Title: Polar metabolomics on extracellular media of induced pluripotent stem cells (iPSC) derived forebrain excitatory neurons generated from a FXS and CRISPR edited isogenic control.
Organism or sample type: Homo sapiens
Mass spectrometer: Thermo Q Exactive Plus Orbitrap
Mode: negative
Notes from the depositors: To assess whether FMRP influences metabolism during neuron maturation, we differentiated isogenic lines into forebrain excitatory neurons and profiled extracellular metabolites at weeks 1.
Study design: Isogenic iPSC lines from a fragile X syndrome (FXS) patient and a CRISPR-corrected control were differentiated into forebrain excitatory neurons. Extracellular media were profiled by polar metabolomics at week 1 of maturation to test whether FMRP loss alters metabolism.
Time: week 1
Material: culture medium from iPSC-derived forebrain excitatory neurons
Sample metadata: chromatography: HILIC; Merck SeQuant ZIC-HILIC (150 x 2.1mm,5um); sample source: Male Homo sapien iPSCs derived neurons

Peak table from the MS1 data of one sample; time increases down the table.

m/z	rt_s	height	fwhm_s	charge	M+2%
218.104	873	4.8e4	9	-	-
119.035	873	4.0e4	6	-	-
194.057	873	3.8e4	6	-	-
164.057	873	3.8e4	7	-	-
91.930	873	3.2e4	13	-	-
252.089	873	3.2e4	9	-	-
144.066	874	3.6e4	19	-	-
105.935	876	3.8e4	10	-	-
163.039	876	3.5e4	39	-	-
199.133	877	3.4e4	16	-	-
116.932	877	3.0e4	12	-	-
156.894	880	2.9e4	6	-	-
76.990	882	4.3e4	158	-	-
103.039	882	3.6e4	41	-	-
115.920	882	3.2e4	19	-	-
117.019	883	1.0e5	7	-	-
108.032	883	4.3e4	9	-	-
164.939	883	3.5e4	15	-	-
96.044	883	3.3e4	7	-	-
221.068	883	3.1e4	7	-	-
137.054	883	3.1e4	6	-	-
92.032	883	2.9e4	12	-	-
206.046	883	2.9e4	12	-	-
168.041	885	4.8e4	7	-	-
115.014	885	4.3e4	22	-	-
217.084	885	3.8e4	16	-	-
84.027	885	3.2e4	10	-	-
117.020	886	1.2e5	6	-	-
149.082	886	3.6e4	10	-	-
123.066	886	3.1e4	6	-	-
213.186	887	4.0e4	17	-	-
116.932	887	3.7e4	12	-	-
170.996	890	3.9e4	17	-	-
87.044	892	2.3e5	302	-	-
134.046	892	2.2e5	123	-	-
227.105	892	4.7e4	6	-	-
264.100	892	4.5e4	3	-	-
164.065	892	4.5e4	44	-	-
137.054	892	3.7e4	7	-	-
83.013	892	3.7e4	23	-	-
159.893	892	3.2e4	23	-	-
188.046	892	3.1e4	15	-	-
168.049	892	2.9e4	6	-	-
153.066	895	4.6e4	22	-	-
94.040	896	7.2e4	16	-	-
119.035	896	6.4e4	12	-	-
155.045	896	4.6e4	9	-	-
187.073	896	4.4e4	15	-	-
197.083	896	4.2e4	26	-	-
188.082	896	4.0e4	10	-	-
164.890	896	4.0e4	29	-	-
137.071	896	3.8e4	9	-	-
160.070	896	3.8e4	20	-	-
180.041	896	3.5e4	15	-	-
168.077	896	3.4e4	7	-	-
256.095	896	3.4e4	4	-	-
122.071	896	3.4e4	9	-	-
165.066	896	3.2e4	7	-	-
124.014	896	3.1e4	6	-	-
131.043	896	3.0e4	10	-	-
128.071	898	3.3e4	42	-	-
196.909	898	3.1e4	9	-	-
187.098	899	3.3e4	16	-	-
216.052	899	2.9e4	13	-	-
120.971	900	3.5e4	19	-	-
117.020	902	1.4e5	7	-	-
206.068	902	4.2e4	9	-	-
136.014	902	4.1e4	13	-	-
174.030	902	3.8e4	9	-	-
186.041	902	3.6e4	15	-	-
131.060	902	3.5e4	15	-	-
119.035	902	3.4e4	10	-	-
110.071	902	3.1e4	20	-	-
224.057	903	3.3e4	4	-	-
116.924	903	3.2e4	12	-	-
75.993	903	3.1e4	13	-	-
91.039	905	3.9e4	12	-	-
136.039	906	3.3e4	42	-	-
185.118	906	3.2e4	20	-	-
164.890	906	3.0e4	19	-	-
158.081	908	4.2e4	67	-	-
123.066	908	3.3e4	16	-	-
121.028	909	2.2e5	264	-	-
165.066	912	3.1e4	7	-	-
170.996	914	2.9e4	13	-	-
230.105	915	9.3e4	20	-	-
227.068	915	5.5e4	21	-	-
256.084	915	4.9e4	6	-	-
285.111	915	4.7e4	10	-	-
130.050	915	4.3e4	32	-	-
204.052	915	3.8e4	9	-	-
164.057	915	3.7e4	12	-	-
122.054	915	3.7e4	10	-	-
187.081	915	3.4e4	17	-	-
83.013	915	3.2e4	22	-	-
156.894	915	3.1e4	32	-	-
144.056	916	2.5e5	54	-	-
117.020	916	2.3e5	10	-	-
116.024	916	2.3e5	46	-	-
178.061	916	1.6e5	46	-	-
